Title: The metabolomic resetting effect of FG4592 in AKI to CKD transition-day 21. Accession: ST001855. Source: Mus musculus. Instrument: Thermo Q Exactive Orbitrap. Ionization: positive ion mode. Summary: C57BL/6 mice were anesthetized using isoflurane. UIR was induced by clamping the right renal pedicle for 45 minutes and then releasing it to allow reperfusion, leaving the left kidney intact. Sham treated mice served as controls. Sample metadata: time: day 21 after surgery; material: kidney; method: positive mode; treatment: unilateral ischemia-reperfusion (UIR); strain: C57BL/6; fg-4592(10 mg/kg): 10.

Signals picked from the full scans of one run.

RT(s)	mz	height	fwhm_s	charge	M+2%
348	93.1	1.3e6	9	-	-
348	224.1	1.1e6	33	1	-
348	91.1	8.6e5	6	-	-
348	119.1	7.3e5	6	-	-
348	126.1	7.3e5	32	-	-
348	90.5	6.7e5	147	-	-
348	154.1	5.1e5	10	-	-
348	142.1	4.4e5	20	-	-
348	117.1	3.6e5	20	-	-
348	172.2	3.4e5	10	-	-
348	266.0	3.3e5	7	-	-
348	188.1	3.3e5	7	-	-
349	83.1	2.2e6	41	-	-
349	162.1	2.1e6	7	-	-
349	144.1	1.9e6	7	1	21
349	230.1	1.8e6	6	1	30
349	286.2	1.2e6	7	-	-
349	398.1	9.5e5	3	-	-
349	121.1	8.8e5	9	-	-
349	148.1	7.9e5	7	1	-
349	303.1	6.9e5	7	-	-
349	107.1	6.8e5	42	-	-
349	221.1	6.2e5	24	-	-
349	158.1	5.9e5	113	-	-
349	350.1	5.9e5	6	-	-
349	304.2	5.6e5	7	-	-
349	208.1	5.4e5	9	-	-
349	119.1	4.7e5	4	-	-
349	171.1	2.2e5	7	-	-
351	131.0	3.4e6	6	-	-
351	220.1	1.9e6	7	-	-
351	172.1	1.2e6	9	-	-
351	177.1	1.2e6	7	-	-
351	130.1	6.7e5	12	1	-
351	286.1	4.7e5	6	-	-
351	190.1	3.2e5	13	-	-
351	262.2	2.7e5	10	-	-
351	409.1	2.6e5	9	-	-
351	154.1	2.2e5	35	-	-
351	228.1	2.1e5	12	-	-
